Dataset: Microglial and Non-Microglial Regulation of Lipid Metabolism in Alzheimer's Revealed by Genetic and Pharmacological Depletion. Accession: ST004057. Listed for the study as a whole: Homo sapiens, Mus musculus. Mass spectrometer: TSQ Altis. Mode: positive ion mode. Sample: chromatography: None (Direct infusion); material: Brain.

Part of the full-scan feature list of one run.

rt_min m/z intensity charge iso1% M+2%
0.31 581.1 2.4e5 - - -
0.31 625.6 2.4e5 - - -
0.31 901.0 1.5e5 - - -
0.32 528.9 2.7e5 - - -
0.32 606.7 2.4e5 - - -
0.32 535.5 2.0e5 - - -
0.32 634.9 1.8e5 - - -
0.33 530.8 2.2e5 - - -
0.33 982.1 2.0e5 1 50 -
0.33 672.9 1.9e5 - - -
0.33 956.5 1.7e5 - - -
0.33 618.0 2.6e5 - - -
0.33 608.0 2.1e5 - - -
0.33 519.9 1.6e5 - - -
0.33 921.2 1.2e5 - - -
0.33 998.0 1.2e5 - - -
0.34 667.5 2.3e5 - - -
0.34 903.3 2.1e5 - - -
0.34 999.0 1.5e5 - - -
0.34 964.8 1.3e5 - - -
0.35 991.1 2.1e5 - - -
0.35 988.0 1.1e5 - - -
0.36 585.7 2.3e5 - - -
0.36 663.8 2.2e5 - - -
0.36 619.9 2.1e5 - - -
0.36 666.2 2.1e5 - - -
0.36 937.5 2.0e5 - - -
0.36 602.8 2.0e5 - - -
0.36 927.0 1.2e5 - - -
0.37 541.0 2.2e5 - - -
0.37 906.8 1.9e5 - - -
0.37 567.9 1.3e5 - - -
0.38 643.9 2.6e5 - - -
0.38 954.1 2.0e5 - - -
0.38 627.9 2.3e5 - - -
0.38 634.0 2.1e5 - - -
0.38 915.2 1.9e5 - - -
0.38 952.9 1.2e5 - - -
0.38 976.9 1.2e5 - - -
0.39 659.6 2.4e5 - - -
0.39 612.8 2.3e5 - - -
0.39 540.7 2.1e5 - - -
0.39 575.9 1.9e5 - - -
0.39 970.9 1.7e5 - - -
0.39 949.0 1.4e5 - - -
0.40 596.3 2.6e5 - - -
0.40 637.5 2.4e5 - - -
0.40 880.7 2.2e5 - - -
0.40 921.6 1.9e5 - - -
0.40 966.5 1.6e5 - - -
0.40 970.2 1.3e5 - - -
0.40 996.9 9.5e4 - - -
0.41 614.8 2.7e5 - - -
0.41 863.4 2.5e5 - - -
0.41 539.9 2.1e5 - - -
0.41 895.0 1.0e5 - - -
0.42 626.9 2.7e5 - - -
0.42 668.1 2.3e5 - - -
0.42 581.8 2.1e5 - - -
0.42 863.9 2.1e5 - - -
0.42 678.0 9.3e4 - - -
0.43 926.6 2.1e5 - - -
0.44 568.2 2.0e5 - - -
0.44 910.8 1.3e5 - - -
0.44 905.1 1.6e5 - - -
0.44 961.1 1.4e5 - - -
0.45 623.8 2.5e5 - - -
0.45 584.8 1.8e5 - - -
0.46 581.9 2.5e5 - - -
0.46 658.7 2.5e5 - - -
0.46 621.0 2.4e5 - - -
0.46 656.7 2.3e5 - - -
0.46 943.2 2.0e5 - - -
0.46 985.6 1.7e5 - - -
0.47 612.3 2.5e5 - - -
0.47 622.4 2.5e5 - - -
0.47 990.7 1.8e5 - - -
0.47 985.2 1.4e5 - - -
0.48 921.3 2.2e5 - - -
0.48 958.5 2.1e5 - - -
0.48 886.7 2.1e5 - - -
0.48 889.0 2.0e5 - - -
0.48 988.6 1.7e5 - - -
0.49 641.7 2.7e5 - - -
0.49 665.9 2.1e5 - - -
0.49 969.8 1.2e5 - - -
0.49 937.4 2.6e5 - - -
0.49 561.4 2.5e5 - - -
0.49 517.6 2.3e5 - - -
0.49 897.3 2.2e5 - - -
0.49 972.1 1.7e5 - - -
0.50 541.1 2.7e5 - - -
0.50 578.0 2.6e5 - - -
0.50 604.8 2.6e5 - - -
0.50 857.3 2.2e5 - - -
0.50 928.2 2.0e5 - - -
0.50 936.1 1.7e5 - - -
0.52 521.2 2.5e5 - - -
0.52 978.2 1.6e5 - - -
0.52 955.1 1.5e5 - - -
